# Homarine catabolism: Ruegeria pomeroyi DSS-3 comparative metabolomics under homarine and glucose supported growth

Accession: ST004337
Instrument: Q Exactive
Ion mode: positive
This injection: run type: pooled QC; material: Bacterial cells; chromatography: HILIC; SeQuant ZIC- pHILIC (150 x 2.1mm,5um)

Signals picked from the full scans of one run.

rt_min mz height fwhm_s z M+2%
2.57 112.062 4.2e4 21 - -
2.57 121.040 1.8e4 29 - -
2.58 69.045 3.6e4 13 - -
2.58 193.159 2.1e4 103 - -
2.58 367.094 1.4e4 44 - -
2.63 124.103 1.4e4 7 - -
2.65 302.305 1.5e4 18 - -
2.65 72.045 1.4e4 30 - -
2.65 101.116 1.4e4 29 - -
2.65 125.096 1.3e4 21 - -
2.66 141.047 1.6e4 122 - -
2.68 610.184 1.9e4 102 - -
2.68 220.170 1.5e4 24 - -
2.68 172.152 1.4e4 48 - -
2.70 151.091 1.9e4 22 - -
2.70 356.880 1.8e4 38 - -
2.70 123.117 1.5e4 29 - -
2.71 148.095 1.5e4 30 - -
2.73 296.046 1.4e4 46 - -
2.74 105.045 6.0e4 216 - -
2.74 200.165 1.4e4 31 - -
2.76 154.044 1.6e4 45 - -
2.77 319.055 1.7e4 99 - -
2.81 211.108 1.5e4 117 - -
2.81 179.064 1.4e4 31 - -
2.82 140.082 1.2e5 4 - -
2.82 137.082 8.7e4 6 - -
2.82 89.071 8.0e4 4 - -
2.82 128.082 7.0e4 4 - -
2.82 117.066 6.6e4 6 - -
2.82 154.097 5.5e4 4 - -
2.82 169.108 5.1e4 6 - -
2.82 139.097 4.7e4 4 - -
2.82 156.077 4.7e4 4 - -
2.82 131.082 4.3e4 7 - -
2.82 170.092 3.7e4 3 - -
2.82 116.082 3.4e4 4 - -
2.82 138.103 2.3e4 7 - -
2.82 100.087 1.6e4 9 - -
2.82 202.108 1.5e4 7 - -
2.82 119.084 1.4e4 18 - -
2.85 468.389 1.4e4 31 - -
2.87 275.117 1.9e4 15 - -
2.87 186.222 1.8e4 88 - -
2.87 132.056 1.4e4 34 - -
2.87 288.253 1.4e4 29 - -
2.90 278.203 1.4e4 30 - -
2.97 188.958 6.6e4 41 - -
2.97 478.865 1.4e4 47 - -
3.01 190.957 7.3e4 37 - -
3.03 436.342 1.7e4 70 - -
3.03 317.192 1.5e4 114 - -
3.03 162.009 1.4e4 7 - -
3.04 126.103 1.3e5 4 - -
3.04 127.087 1.2e5 4 - -
3.04 99.067 1.2e5 5 - -
3.04 111.092 1.1e5 4 - -
3.04 149.082 1.1e5 5 - -
3.04 125.071 9.6e4 4 - -
3.04 100.051 9.6e4 4 - -
3.04 153.077 7.9e4 4 - -
3.04 69.045 7.8e4 24 - -
3.04 144.077 7.4e4 5 - -
3.04 168.113 7.4e4 6 - -
3.04 150.103 7.2e4 4 - -
3.04 142.061 7.0e4 9 - -
3.04 143.081 7.0e4 4 - -
3.04 99.092 6.7e4 4 - -
3.04 130.061 6.1e4 4 - -
3.04 175.098 5.6e4 3 - -
3.04 129.102 5.5e4 6 - -
3.04 108.056 5.5e4 5 - -
3.04 195.088 5.1e4 4 - -
3.04 103.051 5.0e4 5 - -
3.04 85.040 4.8e4 4 - -
3.04 141.066 4.7e4 4 - -
3.04 157.097 4.3e4 4 - -
3.04 176.139 4.0e4 4 - -
3.04 117.102 3.7e4 4 - -
3.04 159.076 3.6e4 4 - -
3.04 141.102 3.3e4 9 - -
3.04 196.081 1.8e4 22 - -
3.04 198.123 1.7e4 17 - -
3.04 153.066 1.6e4 9 - -
3.04 68.050 1.4e4 4 - -
3.06 228.123 1.5e4 53 - -
3.08 227.201 1.4e4 49 - -
3.08 708.511 1.4e4 75 - -
3.09 332.162 1.8e4 73 - -
3.09 268.154 1.6e4 7 - -
3.09 408.368 1.5e4 68 - -
3.09 360.324 1.5e4 52 - -
3.11 174.185 1.5e4 60 - -
3.12 164.093 1.3e5 9 - -
3.12 138.066 1.3e5 4 - -
3.12 84.064 1.2e5 17 - -
3.12 125.071 1.1e5 4 - -
3.12 127.087 1.1e5 4 - -
3.12 128.082 1.0e5 4 - -
3.12 145.097 9.9e4 4 - -
3.12 108.056 9.7e4 7 - -
3.12 115.087 9.3e4 4 - -
3.12 89.071 9.2e4 4 - -
3.12 202.109 8.9e4 8 - -
3.12 100.051 8.2e4 4 - -
3.12 148.087 8.0e4 4 - -
3.12 153.077 7.9e4 4 - -
3.12 176.093 7.4e4 11 - -
3.12 168.113 6.8e4 6 - -
3.12 232.119 6.7e4 4 - -
3.12 109.076 6.7e4 4 - -
3.12 168.077 6.7e4 6 - -
3.12 126.103 6.5e4 4 - -
3.12 150.103 6.5e4 5 - -
3.12 143.082 6.2e4 4 - -
3.12 139.087 6.1e4 9 - -
3.12 195.088 5.7e4 4 - -
3.12 111.067 5.1e4 13 - -
3.12 96.056 5.0e4 4 - -
3.12 141.066 4.9e4 5 - -
3.12 144.077 4.8e4 6 - -
3.12 127.062 4.6e4 11 - -
3.12 204.124 4.5e4 4 - -
3.12 85.040 3.6e4 7 - -
3.12 127.050 3.3e4 7 - -
3.12 128.071 2.8e4 11 - -
3.12 226.834 2.7e4 5 - -
3.12 120.056 2.6e4 19 - -
3.12 244.119 2.5e4 4 - -
3.12 82.066 2.4e4 18 - -
3.12 552.871 2.3e4 8 - -
3.12 213.094 2.1e4 18 - -
3.12 187.144 1.8e4 102 - -
3.12 191.013 1.7e4 12 - -
3.12 72.045 1.7e4 18 - -
3.12 194.129 1.7e4 16 - -
3.12 144.102 1.6e4 35 - -
3.12 245.150 1.6e4 21 - -
3.12 272.258 1.5e4 35 - -
3.12 365.316 1.4e4 74 - -
3.16 216.066 4.5e4 21 - -
3.16 131.075 3.8e4 13 - -
3.16 367.094 1.5e4 18 - -
3.17 175.039 6.1e4 17 - -
3.17 80.948 1.9e4 133 - -
3.17 188.032 1.5e4 95 - -
3.19 209.154 1.4e4 8 - -
3.22 273.254 1.5e4 95 - -
3.23 127.073 5.4e4 74 - -
3.23 124.095 1.4e4 10 - -
3.27 339.264 8.3e4 293 - -
3.27 355.368 1.5e4 124 - -
3.27 155.107 1.4e4 27 - -
3.28 302.147 1.8e4 29 - -
3.28 167.154 1.6e4 122 - -
3.28 350.326 1.6e4 94 - -
3.30 117.066 1.1e5 4 - -
3.30 137.082 1.1e5 6 - -
3.30 89.071 1.0e5 4 - -
3.30 87.092 8.2e4 4 - -
3.30 154.097 7.8e4 6 - -
3.30 128.082 7.6e4 4 - -
3.30 156.077 6.5e4 7 - -
3.30 167.093 5.3e4 4 - -
3.30 126.103 5.1e4 4 - -
3.30 136.087 4.6e4 4 - -
3.30 115.087 4.4e4 4 - -
3.30 115.050 3.2e4 36 - -
3.30 168.077 2.3e4 7 - -
3.30 105.068 1.8e4 36 - -
3.30 168.069 1.5e4 21 - -
3.30 154.060 1.4e4 7 - -
3.36 285.200 1.6e4 48 - -
3.36 340.348 1.4e4 13 - -
3.39 125.096 1.4e4 36 - -
3.41 133.064 2.5e4 53 - -
3.44 170.078 3.1e4 18 - -
3.46 162.009 1.4e4 32 - -
3.47 154.077 3.7e4 22 - -
3.47 168.066 2.2e4 27 - -
3.47 318.300 1.6e4 33 - -
3.47 218.211 1.5e4 187 - -
3.47 157.170 1.5e4 22 - -
3.49 231.985 1.9e4 21 - -
3.49 154.050 1.5e4 37 - -
3.51 278.903 2.6e4 74 - -
3.51 152.067 2.2e4 23 - -
3.51 79.042 1.4e4 11 - -
3.52 154.080 3.4e4 22 - -
3.54 275.117 3.9e4 9 - -
3.54 125.079 1.8e4 19 - -
3.54 284.295 1.4e4 25 - -
3.55 125.043 1.9e4 32 - -
3.57 160.060 2.2e4 33 - -
3.57 153.066 1.6e4 28 - -
3.57 335.158 1.6e4 113 - -
3.57 170.100 1.4e4 43 - -
3.58 148.095 2.0e4 20 - -
3.60 172.091 5.6e4 18 - -
3.62 89.060 1.5e4 42 - -
